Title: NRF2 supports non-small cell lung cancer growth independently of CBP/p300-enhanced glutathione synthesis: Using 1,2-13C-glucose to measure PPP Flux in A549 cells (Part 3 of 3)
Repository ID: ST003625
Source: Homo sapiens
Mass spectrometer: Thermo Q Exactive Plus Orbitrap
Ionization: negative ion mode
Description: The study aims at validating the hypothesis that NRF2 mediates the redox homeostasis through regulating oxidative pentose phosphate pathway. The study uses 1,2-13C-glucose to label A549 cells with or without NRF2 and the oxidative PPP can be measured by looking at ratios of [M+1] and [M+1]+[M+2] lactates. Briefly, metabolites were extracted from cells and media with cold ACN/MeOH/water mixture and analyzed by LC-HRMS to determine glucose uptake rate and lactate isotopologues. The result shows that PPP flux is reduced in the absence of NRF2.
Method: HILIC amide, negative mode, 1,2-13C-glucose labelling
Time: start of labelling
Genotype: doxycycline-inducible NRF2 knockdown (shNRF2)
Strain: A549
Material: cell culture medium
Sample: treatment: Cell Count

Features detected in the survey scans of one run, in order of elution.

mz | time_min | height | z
99.925 | 4.53 | 3.8e5 | -
416.748 | 4.53 | 3.3e5 | -
125.899 | 4.53 | 2.4e5 | -
565.113 | 4.53 | 2.3e5 | -
377.075 | 4.53 | 2.2e5 | -
504.760 | 4.53 | 1.6e5 | -
424.409 | 4.53 | 1.0e5 | -
362.399 | 4.53 | 1.1e6 | -
376.406 | 4.53 | 6.5e5 | -
116.968 | 4.53 | 2.6e5 | -
407.750 | 4.53 | 2.6e5 | -
389.061 | 4.53 | 1.9e5 | -
361.020 | 4.53 | 1.8e5 | -
382.403 | 4.53 | 1.7e5 | 3
415.078 | 4.53 | 1.1e5 | -
334.054 | 4.53 | 1.0e5 | -
155.063 | 4.53 | 1.0e5 | -
136.990 | 4.53 | 4.7e5 | -
194.915 | 4.53 | 1.4e5 | -
197.902 | 4.53 | 1.2e5 | -
544.604 | 4.54 | 1.7e5 | -
625.625 | 4.54 | 1.3e5 | -
196.903 | 4.54 | 7.6e5 | -
565.614 | 4.54 | 1.7e5 | -
417.083 | 4.54 | 1.1e5 | -
252.948 | 4.54 | 1.1e5 | -
295.920 | 4.54 | 1.0e5 | -
371.727 | 4.55 | 3.3e5 | -
166.022 | 4.55 | 2.4e5 | -
194.896 | 4.55 | 1.3e5 | -
407.082 | 4.55 | 7.8e5 | -
573.105 | 4.55 | 5.3e5 | 2
544.102 | 4.55 | 3.1e5 | -
369.726 | 4.55 | 3.0e5 | -
611.126 | 4.55 | 2.6e5 | -
414.743 | 4.55 | 2.1e5 | -
143.107 | 4.55 | 1.8e5 | -
584.096 | 4.55 | 1.6e5 | -
234.958 | 4.55 | 1.4e5 | -
248.846 | 4.55 | 1.3e5 | -
194.817 | 4.56 | 1.3e5 | -
555.093 | 4.56 | 1.0e5 | -
622.117 | 4.56 | 9.6e4 | -
103.002 | 4.56 | 1.4e5 | -
505.094 | 4.56 | 1.3e5 | -
423.741 | 4.57 | 1.7e5 | -
169.873 | 4.57 | 1.2e5 | -
173.045 | 4.57 | 9.9e4 | -
416.413 | 4.57 | 4.3e5 | -
274.881 | 4.57 | 3.7e5 | -
414.409 | 4.57 | 2.4e5 | -
392.908 | 4.57 | 1.2e5 | -
246.937 | 4.57 | 1.1e5 | -
155.063 | 4.57 | 9.3e4 | -
112.954 | 4.58 | 7.3e5 | -
407.416 | 4.58 | 4.7e5 | -
625.124 | 4.58 | 1.3e5 | -
611.628 | 4.58 | 2.3e5 | 2
249.100 | 4.58 | 1.3e5 | -
401.078 | 4.58 | 1.1e5 | -
203.023 | 4.58 | 1.0e5 | -
350.861 | 4.59 | 7.0e5 | -
364.047 | 4.59 | 3.1e5 | 2
363.402 | 4.59 | 1.3e5 | -
125.899 | 4.59 | 2.1e5 | -
154.994 | 4.59 | 1.5e5 | -
248.960 | 4.59 | 1.3e5 | -
283.538 | 4.59 | 1.0e5 | -
78.958 | 4.60 | 5.1e5 | -
284.920 | 4.60 | 2.0e5 | -
143.020 | 4.60 | 1.3e5 | -
124.990 | 4.60 | 9.4e4 | -
61.971 | 4.60 | 1.9e5 | -
248.847 | 4.60 | 1.2e5 | -
66.017 | 4.60 | 1.1e5 | -
165.014 | 4.61 | 1.0e5 | -
94.979 | 4.61 | 1.3e6 | -
244.692 | 4.61 | 4.0e5 | -
184.714 | 4.61 | 3.4e5 | -
267.030 | 4.61 | 1.9e5 | -
187.045 | 4.61 | 1.4e5 | -
62.984 | 4.61 | 1.1e5 | -
277.695 | 4.61 | 9.8e4 | -
277.075 | 4.62 | 6.7e5 | -
209.040 | 4.62 | 4.1e5 | 2
343.561 | 4.62 | 3.2e5 | -
125.899 | 4.62 | 2.7e5 | -
255.686 | 4.62 | 2.4e5 | 3
365.030 | 4.62 | 1.8e5 | -
387.538 | 4.62 | 1.8e5 | -
299.069 | 4.62 | 1.3e5 | -
401.078 | 4.62 | 1.3e5 | -
248.365 | 4.62 | 1.1e5 | -
226.875 | 4.62 | 1.0e5 | -
228.705 | 4.62 | 6.1e5 | -
269.026 | 4.62 | 2.7e5 | 3
214.041 | 4.62 | 2.6e5 | -
321.566 | 4.62 | 2.2e5 | -
239.033 | 4.62 | 1.3e5 | -
271.360 | 4.62 | 1.2e5 | -
244.357 | 4.63 | 9.4e5 | -
250.695 | 4.63 | 9.2e5 | 3
116.969 | 4.63 | 2.4e5 | -
60.031 | 4.63 | 1.6e5 | -
384.310 | 4.63 | 1.3e5 | -
194.994 | 4.63 | 1.0e5 | -
387.036 | 4.63 | 3.2e5 | -
95.980 | 4.63 | 1.3e5 | -
282.800 | 4.63 | 1.1e5 | -
271.547 | 4.63 | 1.1e5 | -
237.030 | 4.64 | 1.1e6 | -
255.080 | 4.64 | 3.5e5 | 2
229.039 | 4.64 | 2.8e5 | -
245.026 | 4.64 | 1.3e5 | -
199.043 | 4.64 | 4.6e5 | 3
295.019 | 4.64 | 2.4e5 | -
229.694 | 4.64 | 2.0e5 | -
364.832 | 4.64 | 1.4e5 | -
378.318 | 4.64 | 1.3e5 | -
194.819 | 4.64 | 1.2e5 | -
376.547 | 4.65 | 1.7e6 | 1
273.883 | 4.65 | 9.0e5 | -
565.605 | 4.65 | 8.1e5 | 1
384.061 | 4.65 | 7.6e5 | 3
184.380 | 4.65 | 6.2e5 | -
368.058 | 4.65 | 3.6e5 | 2
731.116 | 4.65 | 3.1e5 | 1
381.734 | 4.65 | 3.0e5 | -
282.550 | 4.65 | 2.4e5 | -
414.039 | 4.65 | 2.3e5 | -
116.887 | 4.65 | 2.2e5 | -
165.050 | 4.65 | 1.8e5 | -
215.031 | 4.65 | 1.3e5 | -
116.024 | 4.65 | 1.2e5 | -
283.669 | 4.65 | 1.1e5 | -
557.594 | 4.65 | 1.0e5 | -
373.062 | 4.65 | 9.4e4 | -
228.370 | 4.65 | 1.5e6 | -
154.946 | 4.65 | 1.2e6 | -
321.064 | 4.65 | 7.9e5 | -
311.020 | 4.65 | 3.9e5 | 1
384.032 | 4.65 | 2.7e5 | 2
277.576 | 4.65 | 2.4e5 | -
219.007 | 4.65 | 2.0e5 | -
276.342 | 4.65 | 2.0e5 | 3
60.001 | 4.65 | 1.5e5 | -
415.017 | 4.65 | 1.3e5 | -
275.690 | 4.65 | 1.2e5 | -
312.899 | 4.65 | 1.1e5 | -
91.264 | 4.65 | 9.8e4 | -
235.697 | 4.65 | 1.8e5 | -
137.986 | 4.65 | 1.1e5 | -
245.371 | 4.65 | 1.1e5 | -
213.707 | 4.66 | 5.2e5 | -
237.699 | 4.66 | 1.8e5 | -
362.071 | 4.66 | 1.6e5 | -
252.924 | 4.66 | 1.1e5 | -
124.990 | 4.66 | 1.1e5 | -
395.037 | 4.66 | 1.0e5 | -
391.389 | 4.66 | 1.0e5 | -
144.066 | 4.66 | 9.6e4 | -
295.353 | 4.66 | 1.4e5 | -
373.553 | 4.66 | 1.4e5 | -
365.280 | 4.66 | 1.3e5 | -
194.993 | 4.66 | 1.3e5 | -
312.059 | 4.66 | 1.1e5 | -
194.896 | 4.66 | 1.1e5 | -
249.101 | 4.66 | 1.1e5 | -
116.968 | 4.67 | 2.3e5 | -
347.044 | 4.67 | 1.5e5 | -
252.948 | 4.67 | 1.1e5 | -
382.574 | 4.67 | 1.9e5 | -
245.036 | 4.67 | 1.8e5 | -
510.434 | 4.67 | 1.2e5 | -
218.999 | 4.67 | 1.0e5 | -
99.925 | 4.68 | 3.6e5 | -
373.052 | 4.68 | 2.6e5 | -
169.877 | 4.68 | 2.4e5 | -
129.018 | 4.68 | 1.2e5 | -
364.828 | 4.68 | 1.1e5 | -
133.013 | 4.68 | 4.8e5 | -
374.992 | 4.68 | 3.5e5 | -
282.299 | 4.68 | 2.7e5 | -
576.596 | 4.68 | 1.7e5 | 2
143.020 | 4.68 | 1.2e5 | -
194.818 | 4.68 | 1.2e5 | -
248.846 | 4.68 | 1.1e5 | -
105.018 | 4.68 | 1.1e5 | -
355.557 | 4.68 | 1.0e5 | -
566.107 | 4.68 | 5.5e5 | -
237.364 | 4.68 | 5.5e5 | -
174.946 | 4.68 | 5.4e5 | -
116.886 | 4.69 | 2.7e5 | -
505.088 | 4.69 | 2.1e5 | -
293.891 | 4.69 | 9.4e4 | -
222.366 | 4.69 | 1.7e5 | -
239.871 | 4.69 | 1.0e5 | -
154.938 | 4.70 | 1.1e5 | -
142.016 | 4.70 | 1.3e6 | 1
118.932 | 4.70 | 3.4e5 | -
194.914 | 4.70 | 1.5e5 | -
378.386 | 4.70 | 1.4e5 | -
505.756 | 4.70 | 1.1e5 | -
60.001 | 4.72 | 1.8e5 | -
248.365 | 4.72 | 1.4e5 | -
194.896 | 4.72 | 1.2e5 | -
378.814 | 4.72 | 2.4e5 | -
116.887 | 4.72 | 2.4e5 | -
218.942 | 4.73 | 9.7e4 | -
154.994 | 4.73 | 1.4e5 | -
305.023 | 4.73 | 1.1e5 | -
269.361 | 4.73 | 1.0e5 | -
370.730 | 4.73 | 1.2e5 | -
95.024 | 4.73 | 1.0e5 | -
99.924 | 4.74 | 3.6e5 | -
196.910 | 4.74 | 2.7e5 | -
125.899 | 4.74 | 2.6e5 | -
116.968 | 4.74 | 2.5e5 | -
270.889 | 4.74 | 2.4e5 | -
516.097 | 4.74 | 1.7e5 | -
194.994 | 4.74 | 1.3e5 | -
155.063 | 4.74 | 1.1e5 | -
249.100 | 4.74 | 1.1e5 | -
210.900 | 4.74 | 3.0e5 | -
248.987 | 4.74 | 1.3e5 | -
123.055 | 4.74 | 1.2e5 | -
127.039 | 4.74 | 9.4e4 | -
192.911 | 4.75 | 1.0e6 | -
155.007 | 4.75 | 1.2e5 | -
288.291 | 4.75 | 1.1e6 | -
376.390 | 4.75 | 2.2e5 | -
277.294 | 4.75 | 1.8e5 | -
515.763 | 4.75 | 1.2e5 | -
136.990 | 4.76 | 6.1e5 | -
68.013 | 4.76 | 1.1e5 | -
347.735 | 4.76 | 3.3e5 | -
293.536 | 4.76 | 2.7e5 | -
116.886 | 4.76 | 2.6e5 | -
339.904 | 4.76 | 2.6e5 | -
378.563 | 4.76 | 2.5e5 | -
116.923 | 4.76 | 2.4e5 | -
289.082 | 4.76 | 1.9e5 | -
194.818 | 4.76 | 1.1e5 | -
496.428 | 4.76 | 1.1e5 | -
390.715 | 4.76 | 1.0e5 | -
271.798 | 4.76 | 2.9e5 | -
125.899 | 4.76 | 2.5e5 | -
567.602 | 4.76 | 2.3e5 | -
293.787 | 4.76 | 2.3e5 | -
578.091 | 4.76 | 1.4e5 | -
284.047 | 4.76 | 1.2e5 | -
248.847 | 4.76 | 1.2e5 | -
271.547 | 4.77 | 4.2e5 | -
390.047 | 4.77 | 3.8e5 | -
372.070 | 4.77 | 1.2e5 | -
198.983 | 4.77 | 1.0e5 | -
385.393 | 4.77 | 2.4e5 | 1
505.422 | 4.77 | 2.4e5 | -
318.409 | 4.77 | 2.0e5 | 3
288.793 | 4.77 | 1.9e5 | -
392.385 | 4.77 | 1.9e5 | -
244.961 | 4.77 | 1.1e5 | -
134.894 | 4.78 | 5.4e5 | -
136.891 | 4.78 | 1.9e5 | -
348.404 | 4.78 | 1.6e5 | -
303.746 | 4.78 | 1.6e5 | -
109.040 | 4.78 | 9.4e4 | -
282.796 | 4.78 | 1.7e6 | -
94.979 | 4.78 | 1.3e6 | -
362.399 | 4.78 | 9.4e5 | 3
95.951 | 4.78 | 7.2e5 | -
391.717 | 4.78 | 5.6e5 | -
283.538 | 4.78 | 4.1e5 | -
577.088 | 4.78 | 3.4e5 | 2
292.034 | 4.78 | 2.8e5 | -
116.968 | 4.78 | 2.5e5 | -
420.903 | 4.78 | 1.7e5 | -
588.079 | 4.78 | 1.3e5 | -
155.063 | 4.78 | 1.2e5 | -
249.100 | 4.78 | 1.1e5 | -
288.040 | 4.79 | 1.7e6 | 2
389.713 | 4.79 | 4.4e5 | -
370.869 | 4.79 | 2.6e5 | -
390.381 | 4.79 | 1.7e5 | -
388.316 | 4.79 | 1.7e5 | -
194.914 | 4.79 | 1.5e5 | -
194.993 | 4.79 | 1.2e5 | -
385.727 | 4.79 | 9.7e4 | -
169.873 | 4.79 | 9.6e4 | -
99.925 | 4.79 | 3.6e5 | -
283.297 | 4.79 | 2.8e5 | -
333.072 | 4.79 | 1.8e5 | 3
410.371 | 4.79 | 1.1e5 | -
178.910 | 4.79 | 9.6e4 | -
283.046 | 4.80 | 7.3e5 | -
392.051 | 4.80 | 3.8e5 | -
283.789 | 4.80 | 3.0e5 | -
348.070 | 4.80 | 2.4e5 | -
125.899 | 4.80 | 2.4e5 | -
216.560 | 4.80 | 1.5e5 | -
379.065 | 4.80 | 4.1e5 | 3
567.100 | 4.80 | 5.6e5 | -
292.285 | 4.80 | 1.5e5 | -
249.552 | 4.80 | 1.2e5 | -
284.298 | 4.80 | 1.0e5 | -
510.763 | 4.81 | 3.0e5 | -
116.924 | 4.81 | 2.6e5 | -
515.763 | 4.81 | 1.5e5 | -
378.400 | 4.81 | 2.4e5 | -
76.969 | 4.81 | 1.7e5 | -
310.902 | 4.82 | 5.6e5 | -
382.820 | 4.82 | 3.8e5 | -
116.886 | 4.82 | 2.5e5 | -
284.039 | 4.82 | 1.5e5 | -
194.896 | 4.82 | 1.3e5 | -
85.998 | 4.82 | 1.2e5 | -
248.847 | 4.82 | 1.1e5 | -
304.080 | 4.82 | 1.0e5 | -
137.026 | 4.82 | 9.4e4 | -
99.924 | 4.82 | 3.5e5 | -
125.899 | 4.82 | 2.9e5 | -
154.994 | 4.82 | 1.3e5 | -
278.293 | 4.82 | 1.3e5 | -
116.923 | 4.83 | 2.5e5 | -
351.860 | 4.83 | 2.2e5 | -
260.550 | 4.83 | 1.7e5 | -
378.734 | 4.83 | 9.4e4 | -
383.322 | 4.83 | 2.0e5 | -
246.937 | 4.83 | 1.3e5 | -
289.033 | 4.83 | 1.1e5 | -
120.021 | 4.83 | 9.4e5 | -
116.969 | 4.84 | 2.7e5 | -
363.068 | 4.84 | 2.2e5 | -
194.994 | 4.84 | 1.1e5 | -
155.064 | 4.84 | 1.0e5 | -
135.894 | 4.84 | 9.5e4 | -
278.042 | 4.84 | 1.7e5 | -
289.417 | 4.84 | 1.0e5 | -
132.922 | 4.85 | 8.8e5 | -
217.011 | 4.85 | 2.0e5 | -
428.838 | 4.85 | 1.8e5 | -
277.043 | 4.85 | 1.3e5 | -
194.896 | 4.85 | 1.2e5 | -
169.877 | 4.85 | 2.7e5 | -
116.887 | 4.85 | 2.6e5 | -
311.169 | 4.85 | 2.3e5 | -
378.720 | 4.85 | 1.3e5 | -
312.899 | 4.85 | 1.1e5 | -
194.818 | 4.85 | 1.1e5 | -
397.041 | 4.86 | 1.6e5 | -
382.728 | 4.86 | 1.3e5 | -
116.968 | 4.87 | 2.6e5 | -
378.318 | 4.87 | 1.2e5 | -
272.049 | 4.87 | 1.1e5 | -
155.063 | 4.87 | 1.1e5 | -
142.943 | 4.88 | 1.1e5 | -
249.100 | 4.88 | 9.4e4 | -
114.933 | 4.88 | 1.6e6 | -
125.899 | 4.88 | 2.3e5 | -
273.891 | 4.88 | 2.0e5 | -
173.003 | 4.89 | 2.7e5 | -
161.913 | 4.89 | 2.0e5 | -
324.914 | 4.89 | 1.3e5 | -
371.727 | 4.89 | 1.3e5 | -
289.082 | 4.89 | 1.1e5 | -
248.987 | 4.90 | 1.3e5 | -
194.817 | 4.90 | 1.2e5 | -
372.320 | 4.90 | 1.1e5 | -
118.926 | 4.90 | 9.7e5 | -
496.428 | 4.90 | 1.1e5 | -
277.043 | 4.90 | 1.0e5 | -
248.846 | 4.90 | 9.4e4 | -
325.184 | 4.91 | 1.8e5 | -
194.915 | 4.91 | 1.6e5 | -
127.039 | 4.91 | 1.2e5 | -
277.075 | 4.91 | 1.1e5 | -
124.990 | 4.91 | 1.0e5 | -
99.924 | 4.91 | 3.1e5 | -
116.924 | 4.91 | 2.1e5 | -
417.073 | 4.91 | 1.3e5 | -
125.899 | 4.92 | 2.9e5 | -
116.968 | 4.93 | 2.5e5 | -
62.003 | 4.93 | 2.2e5 | -
125.899 | 4.94 | 2.3e5 | -
194.993 | 4.94 | 1.0e5 | -
61.989 | 4.94 | 1.5e5 | -
394.308 | 4.94 | 1.2e5 | -
365.064 | 4.95 | 1.5e5 | -
123.901 | 4.95 | 7.5e5 | -
116.923 | 4.95 | 2.6e5 | -
293.891 | 4.95 | 1.2e5 | -
203.023 | 4.95 | 1.1e5 | -
505.088 | 4.95 | 9.4e4 | -
116.886 | 4.95 | 2.5e5 | -
184.380 | 4.95 | 1.3e5 | -
61.971 | 4.96 | 2.2e5 | -
154.938 | 4.96 | 1.2e5 | -
248.847 | 4.96 | 1.1e5 | -
99.925 | 4.96 | 3.6e5 | -
394.057 | 4.96 | 1.3e5 | -
